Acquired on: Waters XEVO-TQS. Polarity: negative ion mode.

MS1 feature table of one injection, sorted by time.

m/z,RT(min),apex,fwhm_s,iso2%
168.691,2.20,5.1e6,66,-
280.725,2.20,4.9e6,66,-
294.809,2.20,4.7e6,26,-
295.129,2.20,4.7e6,26,-
238.985,2.20,4.6e6,37,-
240.714,2.20,4.6e6,50,-
278.677,2.20,4.6e6,58,-
254.478,2.20,4.5e6,26,-
173.364,2.20,4.5e6,32,-
294.873,2.20,4.5e6,42,-
312.222,2.20,4.4e6,40,-
312.286,2.20,4.3e6,42,-
185.144,2.20,4.3e6,29,-
174.965,2.20,4.2e6,32,-
278.805,2.20,4.1e6,40,-
117.153,2.20,4.0e6,26,-
353.064,2.20,4.0e6,29,-
382.895,2.20,3.8e6,42,-
320.992,2.20,3.8e6,16,-
344.998,2.20,3.7e6,24,-
216.450,2.20,3.5e6,24,-
240.586,2.20,3.5e6,26,-
252.813,2.20,3.5e6,24,-
201.022,2.20,3.3e6,21,-
258.831,2.20,3.3e6,16,-
168.947,2.24,5.1e6,61,-
174.837,2.24,5.1e6,24,-
119.329,2.24,5.0e6,40,-
175.093,2.24,5.0e6,21,-
172.404,2.24,5.0e6,21,-
135.527,2.24,4.7e6,47,-
220.548,2.24,4.2e6,21,-
174.773,2.24,4.1e6,24,-
176.886,2.24,4.1e6,29,-
175.157,2.24,4.0e6,13,-
267.858,2.24,3.8e6,29,-
277.076,2.24,3.7e6,21,-
239.241,2.24,3.6e6,26,-
238.857,2.24,3.2e6,21,-
174.645,2.28,5.2e6,18,-
242.122,2.28,4.9e6,16,-
175.029,2.28,4.8e6,21,-
241.866,2.28,4.3e6,34,-
176.822,2.28,4.2e6,18,-
178.550,2.28,4.0e6,26,-
278.933,2.28,3.7e6,34,-
420.855,2.28,3.7e6,21,-
248.780,2.28,3.6e6,21,-
116.704,2.28,3.3e6,13,-
177.014,2.33,4.2e6,24,-
117.089,2.33,3.5e6,13,-
215.106,2.46,1.9e6,29,-
125.604,2.55,2.0e6,21,-
168.627,2.55,1.6e6,21,-
126.180,2.55,1.5e6,11,-
266.641,2.59,3.1e6,29,-
450.237,2.59,2.8e6,13,-
450.173,2.59,2.6e6,11,-
151.213,2.59,2.2e6,33,-
214.978,2.64,3.3e6,21,-
151.085,2.64,2.3e6,24,-
214.786,2.64,2.1e6,26,-
450.045,2.64,2.0e6,18,-
449.917,2.64,1.8e6,21,-
256.462,2.64,1.6e6,24,-
214.850,2.64,1.6e6,18,-
212.673,2.64,1.4e6,18,-
205.823,2.64,1.3e6,26,-
205.759,2.64,1.2e6,24,-
150.765,2.68,3.6e6,21,-
150.957,2.68,2.3e6,26,-
150.829,2.68,2.2e6,18,-
123.939,2.72,2.9e6,29,-
123.875,2.72,2.9e6,46,-
150.893,2.72,2.8e6,37,-
151.277,2.72,2.1e6,13,-
125.796,2.72,2.0e6,26,-
150.701,2.72,1.7e6,13,-
124.131,2.77,3.3e6,41,-
151.021,2.77,3.2e6,33,-
123.747,2.77,2.4e6,34,-
449.981,2.77,2.3e6,21,-
325.217,2.77,1.4e6,22,-
253.197,2.77,1.1e6,21,-
124.067,2.81,3.3e6,41,-
160.816,2.81,2.6e6,21,-
124.195,2.81,2.5e6,62,-
123.683,2.81,2.0e6,49,-
137.064,2.81,1.9e6,41,-
124.259,2.81,1.5e6,29,-
134.887,2.86,5.1e6,27,-
135.079,2.86,4.8e6,38,-
161.008,2.86,4.7e6,22,-
160.752,2.86,3.3e6,17,-
134.567,2.86,2.8e6,35,-
160.880,2.86,2.7e6,16,-
123.555,2.86,2.4e6,21,-
160.944,2.86,2.2e6,21,-
311.454,2.86,1.4e6,16,-
283.670,2.86,1.3e6,17,-
301.659,2.90,1.0e6,16,-
134.695,2.99,4.4e6,25,-
134.759,2.99,3.4e6,41,-
134.503,2.99,2.6e6,22,-
134.823,3.05,3.7e6,41,-
158.832,3.05,3.0e6,35,-
158.768,3.05,2.8e6,43,-
137.000,3.05,1.9e6,30,-
136.680,3.05,1.7e6,25,-
159.024,3.09,3.7e6,35,-
159.088,3.09,3.7e6,33,-
298.586,3.09,3.7e6,11,-
100.058,3.09,3.4e6,33,-
158.896,3.09,3.1e6,27,-
158.960,3.09,3.0e6,46,-
159.152,3.09,2.9e6,25,-
299.226,3.09,2.6e6,20,-
158.703,3.09,2.6e6,48,-
159.280,3.09,2.6e6,25,-
114.528,3.09,2.6e6,46,-
158.511,3.09,2.3e6,35,-
306.524,3.09,2.2e6,33,-
174.709,3.09,1.4e6,17,-
197.372,3.09,1.4e6,30,-
324.833,3.09,9.8e5,17,-
137.128,3.09,9.7e5,25,-
158.639,3.14,2.3e6,46,-
307.100,3.14,2.1e6,33,-
136.936,3.14,1.7e6,35,-
117.857,3.14,1.6e6,33,-
397.810,3.14,1.4e6,27,-
267.410,3.14,1.2e6,25,-
114.656,3.18,4.2e6,56,-
115.104,3.18,3.9e6,64,-
117.281,3.18,3.8e6,27,-
114.912,3.18,3.7e6,54,-
196.156,3.18,3.0e6,30,-
192.827,3.18,2.4e6,32,-
174.901,3.18,2.1e6,22,-
125.988,3.18,2.1e6,48,-
273.491,3.18,2.1e6,41,-
310.813,3.18,1.4e6,27,-
143.402,3.18,1.3e6,21,-
99.738,3.22,3.9e6,43,-
135.143,3.22,3.6e6,35,-
306.780,3.22,2.2e6,30,-
273.043,3.22,1.7e6,20,-
192.955,3.22,1.5e6,13,-
157.039,3.22,1.3e6,21,-
203.198,3.27,3.6e6,51,-
143.530,3.27,3.5e6,24,-
236.937,3.27,2.7e6,34,-
237.065,3.27,2.2e6,41,-
219.075,3.27,2.1e6,22,-
156.719,3.27,1.4e6,16,-
100.250,3.27,1.4e6,25,-
242.058,3.27,1.4e6,43,-
143.786,3.31,4.6e6,33,-
144.106,3.31,3.2e6,41,-
100.186,3.31,3.2e6,41,-
99.930,3.31,3.1e6,46,-
203.006,3.31,2.7e6,33,-
306.908,3.31,2.3e6,33,-
307.036,3.31,1.6e6,38,-
136.040,3.31,1.4e6,24,-
143.914,3.36,4.9e6,18,-
203.134,3.36,4.2e6,16,-
143.978,3.36,4.1e6,21,-
175.221,3.36,3.5e6,18,-
99.610,3.36,3.5e6,46,-
143.850,3.36,3.4e6,48,-
99.802,3.36,3.3e6,38,-
99.994,3.36,3.3e6,33,-
99.866,3.36,2.9e6,56,-
144.170,3.36,2.9e6,51,-
115.232,3.36,2.8e6,55,-
158.575,3.36,2.8e6,48,-
99.674,3.36,2.7e6,35,-
100.122,3.36,2.7e6,38,-
99.546,3.36,2.6e6,30,-
202.686,3.36,2.5e6,46,-
99.482,3.36,2.3e6,41,-
307.228,3.36,2.3e6,13,-
202.750,3.36,2.3e6,48,-
306.716,3.36,2.0e6,43,-
116.384,3.36,2.0e6,35,-
115.296,3.36,1.8e6,59,-
202.558,3.36,1.6e6,13,-
385.840,3.36,1.6e6,21,-
386.096,3.36,1.4e6,41,-
144.042,3.40,4.7e6,24,-
114.720,3.40,3.6e6,64,-
143.658,3.40,3.6e6,37,-
216.450,3.40,3.4e6,29,-
202.942,3.40,3.3e6,51,-
217.411,3.40,2.8e6,47,-
202.814,3.40,2.7e6,62,-
202.878,3.40,2.6e6,37,-
248.908,3.40,2.1e6,26,-
201.214,3.40,1.9e6,50,-
